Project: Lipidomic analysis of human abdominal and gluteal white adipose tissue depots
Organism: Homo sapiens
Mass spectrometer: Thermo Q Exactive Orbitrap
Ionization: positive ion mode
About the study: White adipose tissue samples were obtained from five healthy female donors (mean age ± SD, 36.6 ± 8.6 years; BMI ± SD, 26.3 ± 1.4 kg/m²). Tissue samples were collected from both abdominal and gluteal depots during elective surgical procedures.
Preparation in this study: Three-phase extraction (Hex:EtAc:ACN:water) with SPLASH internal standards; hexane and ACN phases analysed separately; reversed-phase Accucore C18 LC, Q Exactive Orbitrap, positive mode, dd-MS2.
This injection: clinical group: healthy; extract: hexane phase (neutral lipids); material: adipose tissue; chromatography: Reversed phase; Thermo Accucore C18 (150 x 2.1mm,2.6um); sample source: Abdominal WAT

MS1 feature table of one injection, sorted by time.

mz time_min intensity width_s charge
623.3700 12.05 3.1e5 11 -
285.2430 12.05 2.2e5 24 -
621.4507 12.05 2.1e5 27 1
392.2658 12.05 1.1e5 118 -
385.2109 12.05 1.1e5 177 -
674.4593 12.05 9.9e4 16 -
400.1825 12.05 7.6e4 67 -
417.8038 12.05 7.0e4 32 -
558.5109 12.10 7.9e5 13 -
744.1714 12.10 3.0e5 16 1
606.4804 12.10 2.9e5 29 -
696.5775 12.10 1.7e5 40 -
523.4737 12.10 1.6e5 13 -
537.3578 12.10 9.6e4 24 -
722.5947 12.10 7.9e4 56 -
704.0109 12.10 7.6e4 37 -
425.3664 12.10 7.5e4 110 -
888.7667 12.10 7.2e4 94 -
257.1002 12.10 7.1e4 51 -
766.6938 12.14 8.0e4 48 -
711.5983 12.14 7.2e4 32 -
601.5240 12.19 5.8e5 29 1
416.3746 12.19 1.7e5 316 -
700.5756 12.19 1.4e5 43 -
551.5528 12.19 1.1e5 11 -
728.6067 12.19 9.9e4 16 -
860.5975 12.19 9.0e4 152 -
375.3226 12.19 8.8e4 112 -
657.4874 12.23 1.3e6 11 1
664.5890 12.23 5.2e5 11 1
685.5209 12.23 3.7e5 11 -
619.5310 12.23 2.3e5 11 -
492.8858 12.23 7.0e4 27 -
406.2811 12.27 6.9e5 294 1
337.2742 12.27 6.3e5 13 -
564.5003 12.27 3.3e5 13 -
569.4558 12.27 1.8e5 11 -
684.5795 12.27 1.7e5 67 1
689.5335 12.27 1.6e5 40 -
414.1840 12.27 9.3e4 120 -
605.4773 12.32 7.5e5 29 -
575.5048 12.32 6.4e5 16 1
659.5060 12.32 6.4e5 11 1
683.4849 12.32 4.2e5 13 -
768.6367 12.32 7.8e4 29 -
524.5420 12.36 2.6e5 11 -
358.2018 12.36 2.5e5 319 -
574.5423 12.36 2.2e5 13 -
408.2313 12.36 9.6e4 150 -
429.2616 12.36 9.4e4 104 -
328.3217 12.36 6.0e4 19 -
550.5576 12.41 5.3e5 13 -
934.8100 12.41 3.2e5 13 1
939.7650 12.41 3.0e5 11 -
671.4877 12.41 3.0e5 11 -
703.5457 12.41 9.6e4 40 -
300.2177 12.41 8.6e4 67 -
779.6600 12.41 8.4e4 29 -
439.8173 12.41 8.0e4 40 -
371.3279 12.41 6.3e4 24 -
577.4826 12.45 2.4e5 13 -
442.3026 12.45 1.2e5 155 -
644.4955 12.45 9.1e4 120 -
651.3370 12.45 7.6e4 27 -
709.8261 12.45 7.3e4 19 -
722.5946 12.45 7.1e4 29 -
662.5739 12.50 2.3e5 16 -
908.7929 12.50 1.7e5 21 -
667.5311 12.50 1.4e5 16 -
699.5981 12.50 7.5e4 21 -
647.3853 12.50 6.3e4 24 -
654.5693 12.54 5.5e5 37 1
647.4664 12.54 4.8e5 32 1
391.1083 12.54 7.5e4 16 -
301.9011 12.54 6.9e4 29 -
551.5526 12.59 2.2e5 8 -
394.3027 12.59 1.4e5 201 -
307.8575 12.59 7.8e4 53 -
561.1110 12.59 6.6e4 48 -
600.5219 12.63 1.3e6 16 -
605.4773 12.63 8.3e5 13 1
417.3468 12.63 8.8e4 152 -
337.2358 12.63 7.2e4 27 -
257.1371 12.63 7.2e4 125 -
704.0114 12.63 6.6e4 16 -
315.2539 12.63 6.1e4 13 -
529.4633 12.67 4.1e5 13 -
597.4874 12.67 4.0e5 13 -
624.5582 12.67 3.3e5 13 1
629.5143 12.67 2.7e5 13 -
641.8394 12.67 1.0e5 158 -
678.5686 12.72 8.6e5 27 1
683.5241 12.72 6.0e5 24 1
922.2933 12.72 5.3e5 13 1
743.5818 12.72 2.7e5 21 1
568.4289 12.72 2.1e5 13 -
552.1985 12.72 8.8e4 123 -
385.8740 12.72 8.3e4 56 -
446.8892 12.72 7.5e4 115 -
657.5086 12.76 1.6e6 13 1
603.4980 12.76 5.2e5 13 1
673.4825 12.76 4.1e5 13 -
738.6262 12.76 3.9e5 51 1
598.5425 12.76 3.5e5 13 1
680.5833 12.76 3.2e5 16 1
681.9984 12.76 9.1e4 120 -
535.4017 12.76 7.4e4 21 -
514.8779 12.76 6.6e4 21 -
699.4983 12.81 1.7e5 24 -
717.5658 12.81 1.6e5 21 -
452.2351 12.81 7.8e4 53 -
795.6136 12.85 2.5e5 19 1
712.6101 12.85 2.4e5 37 1
644.5633 12.85 1.4e5 13 -
266.1735 12.85 7.8e4 40 -
790.6577 12.90 3.8e5 19 1
577.4822 12.90 2.8e5 11 -
769.5975 12.90 2.5e5 37 1
558.4029 12.90 8.7e4 61 -
270.2151 12.90 8.5e4 29 -
289.2745 12.90 7.4e4 32 -
505.3539 12.90 7.0e4 24 -
454.8668 12.90 7.0e4 29 -
704.5841 12.94 7.2e5 24 1
562.5212 12.94 4.8e5 16 1
614.5368 12.94 3.5e5 21 1
714.5898 12.94 2.9e5 16 -
619.4930 12.94 1.7e5 40 -
342.8697 12.94 7.7e4 45 -
513.4203 12.94 7.1e4 91 -
439.8731 12.94 6.7e4 45 -
419.3530 12.98 1.1e6 13 1
531.4789 12.98 9.6e5 13 1
764.6419 12.98 5.2e5 35 1
504.8617 12.98 9.7e4 48 -
272.9452 12.98 9.6e4 152 -
415.1069 12.98 9.3e4 147 -
919.8174 12.98 8.0e4 64 -
341.2695 12.98 7.3e4 48 -
412.8543 13.03 8.6e4 160 -
426.8429 13.03 7.1e4 64 -
363.3113 13.03 6.5e4 43 -
725.5171 13.07 1.2e5 43 -
728.6073 13.07 8.1e4 13 -
495.8353 13.07 6.9e4 51 -
709.5416 13.12 4.4e5 24 1
591.3982 13.12 3.2e5 11 -
530.5164 13.12 1.3e5 11 -
732.6152 13.12 9.6e4 16 -
427.8477 13.12 9.0e4 59 -
333.3007 13.12 8.1e4 155 -
391.1081 13.12 7.9e4 27 -
396.9078 13.12 7.8e4 53 -
317.1158 13.16 9.7e4 53 -
411.1201 13.16 9.6e4 158 -
349.0610 13.16 9.0e4 72 -
709.8272 13.16 7.6e4 21 -
678.5686 13.21 9.3e5 16 1
706.5978 13.21 1.5e5 45 -
455.3147 13.21 8.0e4 144 -
683.5243 13.25 6.1e5 16 1
441.2988 13.25 3.8e5 319 -
699.4976 13.25 1.8e5 16 -
385.1549 13.25 8.6e4 56 -
446.8889 13.25 7.5e4 27 -
425.3666 13.25 6.9e4 27 -
640.5534 13.29 2.1e5 43 -
415.2736 13.29 1.8e5 324 -
645.5085 13.29 1.5e5 32 -
414.1838 13.29 8.2e4 19 -
698.5943 13.34 2.4e5 27 1
818.1900 13.34 1.9e5 16 1
703.5479 13.34 1.8e5 13 -
808.6670 13.34 8.9e4 19 -
328.3582 13.34 8.4e4 158 -
687.5357 13.38 8.3e5 13 -
603.5349 13.38 7.2e5 16 1
666.6042 13.38 7.1e5 13 1
711.5148 13.38 5.4e5 11 -
728.5822 13.38 5.2e5 13 -
729.5865 13.38 4.9e5 13 -
733.5385 13.38 3.9e5 13 -
621.5472 13.38 2.7e5 13 -
596.6106 13.38 2.3e5 11 -
756.6391 13.38 1.6e5 21 -
742.6214 13.38 1.2e5 29 -
319.2851 13.38 8.7e4 61 -
377.3271 13.38 8.5e4 13 -
838.7490 13.38 8.1e4 107 -
521.3829 13.43 3.4e5 206 -
782.6513 13.43 1.6e5 21 -
717.5647 13.43 1.0e5 21 -
649.4818 13.47 8.6e5 16 1
683.5009 13.47 7.8e5 11 -
690.6040 13.47 4.0e5 11 -
341.3058 13.47 3.4e5 198 -
692.5836 13.47 1.8e5 19 -
493.3516 13.47 1.6e5 313 -
411.3475 13.47 1.4e5 11 -
388.3432 13.47 1.2e5 246 -
